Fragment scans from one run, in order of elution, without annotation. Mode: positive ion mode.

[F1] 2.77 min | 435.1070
strong (>30%): 136.0574 216.0843
medium (5-30%): 85.0377 95.0161 116.0730 122.0617 127.0789 133.0999 137.0567 149.0139 152.0536 155.0730 167.0882 167.1087 170.0433 171.1130 185.0643 203.0597 213.1185 217.0983 222.1150 255.1400 256.1698 272.1381 275.1107 369.6906 389.2991 433.2411

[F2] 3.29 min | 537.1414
strong (>30%): 241.0331 371.0835
medium (5-30%): 66.9148 88.0392 110.0678 127.0446 134.0558 143.1137 145.0513 203.9958 205.0125 207.1110 222.1330 223.0325 251.0480 260.1145 266.1185 297.1931 328.0107 344.1573 372.0817 373.0834 389.0915 412.1101 464.2338 488.2650 500.1701 535.3328

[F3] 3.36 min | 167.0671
strong (>30%): 107.0441
medium (5-30%): 77.0304 91.0604 102.0400 103.0475 108.0521 115.0494 124.0820 132.0471

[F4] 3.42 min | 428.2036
strong (>30%): 86.0885 184.0692
medium (5-30%): 84.1018 102.0441 110.0671 120.0060 128.0280 129.0986 131.9923 160.0714 171.0664 173.1239 177.1013 181.0972 181.1320 185.0707 190.0931 205.0097 221.0706 223.0240 230.9561 249.0739 259.1408 311.1677 349.9938 405.0984 411.2026 413.2408

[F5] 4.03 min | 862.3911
strong (>30%): 89.1056 110.0638 156.0748 159.0743 204.0804 219.1328 241.1317 259.0990 305.0993 379.1336 402.8486 435.1964 460.5274 513.1769 535.1898 538.3399 647.5360 676.3073 686.5662 692.2710 737.3607 744.9045 775.0762 815.8887 847.2894 852.8649 859.8396 862.3907

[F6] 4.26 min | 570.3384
strong (>30%): 184.0714
medium (5-30%): 81.0272 86.0881 104.1017 105.1049 105.8461 106.1039 129.0972 132.0812 159.0892 173.0583 175.0620 178.0892 185.0767 205.1158 223.0036 235.1010 258.1047 271.1683 289.1161 319.0857 381.6768 384.9381 391.2036 520.2527 524.1548 534.3110 553.3370

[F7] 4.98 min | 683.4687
strong (>30%): 353.2265
medium (5-30%): 143.0804 152.0678 160.0437 183.1145 231.0849 234.1330 255.1339 269.1559 278.2290 335.1779 354.2325 355.2378 372.2371 385.2699 387.1956 389.1819 447.1461 449.0776 469.9908 539.8034 550.1937 575.7798 581.0962 597.1530 608.3975 621.4850 652.3560

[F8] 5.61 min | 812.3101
strong (>30%): 184.0689 425.1347
medium (5-30%): 140.0623 338.1799 340.0871 341.0299 344.1832 354.9575 367.1080 381.1455 397.2509 399.2264 409.1568 426.1420 426.1829 427.1382 452.2089 453.0631 470.9524 481.2667 514.1324 516.2531 532.2832 533.0448 567.7469 646.9398 648.4272 648.7208

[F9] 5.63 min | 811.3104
strong (>30%): 425.1351
medium (5-30%): 124.9939 169.0315 176.0739 187.1447 213.0783 296.8747 297.9717 316.1317 335.2546 353.0204 391.1337 409.1685 426.1402 427.1340 428.1407 428.6984 519.7869 520.1541
weak (<5%): 150.9668 289.0931 293.2007 450.9376 506.2662 581.2116 655.2588 760.1523 771.1145

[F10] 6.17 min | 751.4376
strong (>30%): 437.1925 438.1963
medium (5-30%): 119.0759 123.0766 155.0040 185.0755 194.9560 208.2312 209.0036 264.9105 337.2336 338.1584 339.2484 341.3643 341.9265 409.9785 420.9751 429.2047 439.2045 465.1469 487.0494 522.0554 550.7119 586.2261 613.5571 620.2372 633.5159 663.2516

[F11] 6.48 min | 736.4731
strong (>30%): 437.1913
medium (5-30%): 184.0674 234.9639 276.9139 303.1268 309.1682 322.2712 323.2789 329.0228 369.9850 371.1712 392.8095 398.2216 415.2066 438.1950 439.1947 440.1992 449.1782 514.1408 516.3021 533.2461 570.3781 571.0619 574.3205 596.3268 618.0943 654.0419 681.3723

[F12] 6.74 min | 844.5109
strong (>30%): 459.2444 518.3201 519.3218
medium (5-30%): 104.1027 157.1148 173.1134 175.1280 181.1881 183.1091 184.0712 185.0712 206.0880 221.1652 244.1261 260.0888 277.2186 300.0958 363.3242 371.1613 389.1270 437.1853 459.3085 475.2717 518.4413 576.3666 662.6030 667.4761 844.5063

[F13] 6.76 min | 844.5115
strong (>30%): 104.1038 184.0668 459.2541 518.3243
medium (5-30%): 120.8548 133.0864 140.0601 143.1162 146.9731 160.9933 168.0560 184.0951 233.1757 255.1373 371.1623 401.2350 408.3741 461.2481 475.2028 479.2065 483.3625 519.3250 520.3203 526.3017 656.2565 661.6154 672.9987 675.0269

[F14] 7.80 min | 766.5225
strong (>30%): 277.2142 313.2749 467.3718 507.4048 508.4029 589.4841 590.4797 607.4925
medium (5-30%): 107.1036 175.1384 184.0711 220.1699 227.1322 238.1775 333.2117 338.2655 392.1955 393.2408 468.3753 469.3824 483.3706 571.4818 608.4970 609.4944 630.4152 631.4160 648.4335 731.4954

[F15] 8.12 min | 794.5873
strong (>30%): 184.0721
medium (5-30%): 97.0951 104.1007 124.9982 164.0088 168.0327 257.1861 271.0345 278.2125 312.1327 350.0162 383.9526 389.8215 415.3003 421.4317 425.9162 442.3420 482.4056 606.5596 611.4954 612.4739 631.4958 735.4514 736.4799 737.4507 773.5538 791.5671 792.5490

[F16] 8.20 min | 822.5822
strong (>30%): 184.0698
medium (5-30%): 86.0896 102.0861 124.9959 146.9753 154.9666 180.1459 185.0709 250.2201 264.2614 423.3023 449.2415 507.3707 535.9027 613.3296 625.4651 626.4897 641.5001 642.5095 642.6133 643.5408 658.3041 765.5076 767.5128 767.5789 789.6044 802.5782 822.5906

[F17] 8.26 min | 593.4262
strong (>30%): 184.0704
medium (5-30%): 68.8955 86.0917 101.0525 111.0757 113.0623 120.9838 134.0813 136.0473 149.1333 163.1394 171.9986 183.9684 185.0701 215.1086 221.0413 257.2054 283.1082 313.2756 339.2892 376.3101 390.4303 396.2850 464.2383 480.2994 573.2312 590.4301 591.4198

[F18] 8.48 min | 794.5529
strong (>30%): 184.0718 535.4363 536.4351 617.5113 618.5165 635.5235
medium (5-30%): 86.0907 123.1139 157.0948 185.0736 341.3029 342.3093 482.3311 495.3958 537.4371 599.5013 600.5030 611.4651 613.4815 615.5020 636.5201 658.4542 659.4375 736.4536 737.4725 738.4767 739.4778 740.5262

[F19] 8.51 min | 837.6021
strong (>30%): 184.0694
medium (5-30%): 185.0727 351.2585 575.5001 576.5045 652.6042 719.4957 780.5822 819.5844 837.6030
weak (<5%): 45.9399 81.8830 86.0968 87.0921 124.9976 164.0084 166.0488 317.2083 391.1836 479.4182 517.3851 640.4969 718.4958 777.6006 778.5986 779.4670 801.5964 818.5850

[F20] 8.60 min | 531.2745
strong (>30%): 119.0811
medium (5-30%): 95.0448 107.0790 118.0691 120.0844 128.9450 129.0466 132.8432 133.0596 135.0727 145.0225 146.0513 157.0848 159.0718 164.9341 170.0978 171.1235 185.0807 201.1551 204.0866 207.1223 249.1554 263.1242 388.1511 402.2386 425.3131 476.3513 528.3669

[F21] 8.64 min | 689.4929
strong (>30%): 184.0702
medium (5-30%): 102.0620 123.1072 131.0665 133.0150 133.0815 164.0034 280.0021 313.3063 324.1586 369.1823 547.4701 548.5013 549.4829 549.5637 550.4968 601.6490 614.3635 669.3232 672.5519 687.4787
weak (<5%): 177.1037 237.2241 265.2724 289.1330 314.3134 353.1466 552.3445

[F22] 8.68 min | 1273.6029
strong (>30%): 637.3068 638.3058
medium (5-30%): 241.1132 251.0825 469.3744 573.3303 577.2065 578.5159 581.2427 635.3108 638.3746 638.4743 639.3115 639.4428 640.3154 659.2794 661.6083 676.2454 811.4263
weak (<5%): 254.0459 621.4103 622.6745 627.6647 634.4376 654.3594 725.5975 826.6442 937.4865

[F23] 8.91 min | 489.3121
strong (>30%): 489.3106
medium (5-30%): 89.0513 118.0799 133.0840 164.1004 192.1377 197.1240 201.0452 206.0623 213.1042 239.0773 251.0480 291.2838 307.1341 309.1754 310.3230 322.9647 353.1620 357.1442 364.1772 371.1562 406.2714 430.2840 441.3515 458.3036 487.2332 487.3265 487.4131

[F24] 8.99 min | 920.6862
strong (>30%): 89.0513 153.0844 155.1723 168.1409 184.0717 199.1135 221.1386 225.2489 248.0397 297.1006 335.2617 370.3640 371.2330 397.3459 402.3663 443.2538 471.3881 524.2238 533.4491 562.5345 644.4344 657.5067 661.5628 852.5406 885.6731 904.5496 918.6900 920.6829

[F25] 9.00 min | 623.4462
strong (>30%): 184.0699
medium (5-30%): 184.1058 185.0768 439.3739
weak (<5%): 86.0919 95.0820 95.0955 97.0950 115.0472 123.1094 137.1344 157.1221 167.1498 201.1888 205.7626 210.1399 223.1650 226.0788 233.1635 243.8526 257.2017 263.1625 366.2245 431.3729 483.3791 563.3970 604.5294 621.4271

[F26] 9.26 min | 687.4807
strong (>30%): 184.0706 547.4684 548.5023 685.4395 687.4768
medium (5-30%): 90.0956 90.9714 98.9789 104.1026 115.0666 117.0799 124.0755 135.1122 150.1204 161.9002 162.1127 169.1040 200.1136 208.0019 269.1693 277.2156 313.2649 319.2239 381.2234 460.3448 503.3187 549.4769 685.5233

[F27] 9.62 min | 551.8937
strong (>30%): 133.0817 177.1086 210.1125 222.1431 264.2680
medium (5-30%): 80.0461 124.0794 127.1455 141.1582 144.0730 151.0961 153.0794 166.0877 188.0988 199.1215 209.1155 221.1388 266.1692 289.1638 336.2524 377.2070 406.2434 419.2227 432.4102 503.3014 529.3532 544.0051 549.3702

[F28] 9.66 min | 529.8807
strong (>30%): 89.0511 133.0811 155.0980 166.0857 177.1092 188.0977 221.1415 309.1883 525.2947
medium (5-30%): 85.0948 102.0639 124.0785 132.1020 144.0721 180.2130 210.1137 229.1376 233.1306 265.1568 297.3134 339.2838 377.2147 405.1869 422.2569 489.3698 493.3818 494.3990 521.8604

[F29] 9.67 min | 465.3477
strong (>30%): 377.2941 405.2871 406.2943
medium (5-30%): 122.9267 193.0871 195.0907 199.0296 208.1338 211.0751 218.0693 266.2745 322.3474 323.3476 326.3010 326.3428 342.1950 345.1579 354.3469 375.3391 378.2982 405.3549 406.3376 407.2882 408.1935 419.1256 423.2992 424.3042 459.8290

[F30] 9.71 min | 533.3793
strong (>30%): 195.0928 533.3777
medium (5-30%): 95.0839 123.1136 135.1121 177.1106 184.0863 187.1471 195.1250 199.1133 210.1111 222.1179 250.2421 251.1245 264.2665 282.2799 301.2778 307.0676 339.3429 361.2643 390.7517 418.3029 485.3346 492.3359 493.4359 494.3979 530.5289 531.4503

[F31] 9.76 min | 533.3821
strong (>30%): 495.2978 533.3831
medium (5-30%): 46.9604 101.0665 135.1145 142.1262 180.1409 195.1063 195.1865 195.9872 196.1005 208.1739 229.1432 242.2911 251.1220 257.1990 278.2956 282.2679 283.1483 343.0743 493.4270 495.4381 496.3058 499.1041 527.2781 529.2975 530.3728 531.3942

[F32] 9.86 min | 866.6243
strong (>30%): 118.0930 124.9938 132.1020 135.0936 168.0353 169.1891 184.0195 184.0712 208.0002 279.0786 311.0695 342.3123 348.1258 437.3351 543.5001 593.3654 603.5355 621.4307 666.4816 725.5566 726.5578 863.6665 866.6284
medium (5-30%): 161.1320 177.0908 649.7390 725.6483 796.5433

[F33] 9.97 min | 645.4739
strong (>30%): 645.4789
medium (5-30%): 99.0819 106.9167 109.1005 141.1634 150.0670 157.0951 192.1298 209.1836 257.2410 273.1762 290.1692 302.1662 313.2657 333.2065 334.2060 336.2311 365.1988 389.2310 396.3289 410.2647 426.2492 437.3067 459.2327 475.3680 507.4796 626.5710 642.3430

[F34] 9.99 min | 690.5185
strong (>30%): 546.4897 549.4788 687.4767 690.5197
medium (5-30%): 89.0550 125.0916 151.1499 163.1215 168.1100 184.0706 197.1883 230.1532 249.1398 254.0967 266.1768 295.1578 299.2047 311.2939 333.1932 349.2207 355.2834 452.2849 530.3403 535.4247 546.6140 547.4866 642.7449 688.5643

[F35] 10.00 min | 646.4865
strong (>30%): 646.4885
medium (5-30%): 101.0584 117.0647 125.0916 139.1040 197.0822 207.1195 212.1187 239.2341 287.1055 313.2118 327.2444 333.2003 334.2178 339.2814 374.2303 380.3347 391.2081 391.3261 392.2350 419.0071 433.3199 435.8895 460.3529 470.3097 643.4680 644.2325 644.4486

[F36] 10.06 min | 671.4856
strong (>30%): 671.4852
medium (5-30%): 97.0966 119.0803 122.0906 127.1053 135.1123 142.9356 151.1452 163.1573 169.1014 187.0877 236.2295 283.2622 306.2051 311.2570 311.2921 333.2025 339.2918 369.3553 374.2413 389.2363 395.8896 400.2338 502.2447 505.3769 571.7666 575.4563 669.4762

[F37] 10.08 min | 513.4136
strong (>30%): 513.4120
medium (5-30%): 80.9416 81.0633 184.0684 325.1340 341.3243 380.3239
weak (<5%): 111.1094 147.1107 152.1490 158.0559 161.1298 165.1414 176.8584 176.9827 227.0849 229.1385 243.9403 271.3099 292.3133 311.3015 327.1479 329.2258 371.2797 381.7946 403.2289 451.2717 510.3362

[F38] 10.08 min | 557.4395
strong (>30%): 557.4390
medium (5-30%): 83.0459 165.0341 255.1599 413.3265 429.3288 489.2900 503.2835 512.4850 516.3670 555.4595 555.5490
weak (<5%): 101.0726 177.0012 207.2230 279.2253 302.1248 317.2854 372.8709 378.1753 494.3818 495.0317 499.3534 499.6955 507.4618 516.4296 518.3610 555.4951

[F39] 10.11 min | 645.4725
strong (>30%): 643.4567 645.4753
medium (5-30%): 96.0499 101.0645 105.0583 111.0778 120.9575 157.0775 165.1616 168.0328 184.0776 199.0912 220.1407 227.1265 229.1833 244.9687 245.1337 268.7225 313.2769 314.3000 320.0138 333.1984 355.2570 406.2357 492.3368 545.4390 579.4875 589.4807

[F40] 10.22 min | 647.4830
strong (>30%): 184.0711 645.4732 647.4828
medium (5-30%): 135.1096 155.1079 163.1111 167.1703 185.0697 206.1106 221.2211 259.1948 261.2310 275.1403 275.2029 279.2354 280.2250 341.2019 358.3431 391.2115 391.2445 393.2223 487.3774 509.4637 526.0360 555.0809 609.4807 644.4597 645.5557

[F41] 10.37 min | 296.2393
strong (>30%): 296.2375
medium (5-30%): 98.0040 99.0097 112.0118 142.0405 148.0979 149.0672 149.1012 150.0639 154.0645 159.0691 162.0996 172.0833 175.0803 177.1036 199.0682 203.1389 204.1488 213.1053 216.0858 227.1499 228.1216 237.1046 240.1138 254.0994 254.1295 259.1435 278.1456

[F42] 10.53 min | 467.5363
strong (>30%): 467.5361
medium (5-30%): 95.0858 130.8480 167.1214 210.2233 227.1678 242.2841 248.0768 276.0113 286.3106 322.3452 324.1763 326.3092 327.3120 383.1809 386.0659 399.1978 403.3869 410.3356 425.3575 442.4247 464.9226
weak (<5%): 243.2850 244.8654 332.3555 348.2437 383.9673 449.9913

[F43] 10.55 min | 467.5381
strong (>30%): 467.5370
medium (5-30%): 126.8744 141.1608 175.1069 214.2513 241.2708 242.2807 243.2851 284.8095 322.3435 323.3470 324.0731 326.3051 327.3137 329.3224 407.2416 414.4498 416.2567 425.3910 433.4938 444.3299 462.7073 463.8739 464.1137 464.4038 464.4581 465.2964 465.4336

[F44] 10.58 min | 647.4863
strong (>30%): 645.4698 647.4887
medium (5-30%): 96.0869 98.9808 140.0647 140.8988 168.1074 169.1865 184.0712 231.1556 235.1288 275.1935 277.2121 278.2139 314.2787 317.2282 321.1671 333.2012 335.2196 336.2341 363.1748 389.2240 391.2410 415.0492 582.3284 587.8917 589.4689 636.1099

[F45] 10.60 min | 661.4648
strong (>30%): 661.4643
medium (5-30%): 101.0708 109.0961 112.0793 124.0819 153.1212 155.1028 181.0756 195.0971 211.2018 264.2674 267.9764 271.2339 283.7938 311.2550 325.2746 328.2446 381.9178 405.2204 453.3420 467.3739 468.3815 479.1971 489.3553 490.3558 515.5167 524.8699 658.5338

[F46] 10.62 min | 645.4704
strong (>30%): 645.4694
medium (5-30%): 89.0550 109.1030 119.0866 132.0996 149.0771 151.1083 184.0787 191.2047 233.0574 276.2148 277.2098 293.2187 313.2707 314.2765 322.2007 333.2009 335.2184 339.2956 391.2442 468.3749 483.8691 502.6849 586.5235 588.6050 593.8881 636.4807 643.5177

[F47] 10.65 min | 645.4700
strong (>30%): 645.4697
medium (5-30%): 97.0950 132.0836 132.0996 167.0368 207.0593 209.1355 229.0506 255.0004 265.2240 313.2720 314.2664 333.2042 389.2273 391.2394 508.4056 560.5179 588.5420 643.5258
weak (<5%): 109.0961 151.1082 207.9814 227.1313 315.2624 335.2206 390.2329 559.4454 615.4237

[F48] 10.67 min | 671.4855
strong (>30%): 671.4864
medium (5-30%): 93.0651 119.0823 140.1446 153.1335 182.1177 199.8855 203.1193 234.2241 265.2402 277.2251 282.2835 295.2222 333.2010 339.2909 359.8804 373.2385 391.2421 482.0472 606.9172 608.4313 615.5149 620.5632 643.6520 647.9611
weak (<5%): 163.1391 312.2589 402.3541

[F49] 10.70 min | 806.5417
strong (>30%): 184.0700 738.5428
medium (5-30%): 80.9432 88.0318 95.0821 125.1249 146.9810 154.1315 175.1464 221.1297 249.1818 283.9960 352.9155 467.3741 493.3911 565.4991 575.5003 623.4965 623.6672 671.4928 703.4671 739.5472 740.5525 746.4612 747.4796 761.5448 803.5640 804.5532

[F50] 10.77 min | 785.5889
strong (>30%): 184.0701 785.5928
medium (5-30%): 121.0932 143.9022 146.9806 148.9924 152.1464 155.9361 161.1145 185.0715 211.0376 301.2061 319.2202 333.3213 502.3293 577.5206 613.4886 615.5106 644.5288 647.5021 648.4795 666.4869 721.4443 725.5546 726.5569 727.5654 781.5604 782.5594

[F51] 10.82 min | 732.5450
strong (>30%): 184.0713
medium (5-30%): 80.0249 133.0910 137.0928 163.9225 175.1283 183.0583 185.0756 205.1078 236.0933 239.2345 246.1028 265.2440 363.1960 467.3491 502.4050 560.5804 576.5051 589.5065 590.5512 592.5754 615.4994 616.4908 617.4882 622.5716 651.0273 728.6555 730.5685

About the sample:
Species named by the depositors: Homo sapiens
MS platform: maXis
Preparation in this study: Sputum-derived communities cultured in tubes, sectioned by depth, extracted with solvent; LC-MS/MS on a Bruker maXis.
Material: sputum culture section
Treatment: untreated
Project: 3D WinCF Tubes
Repository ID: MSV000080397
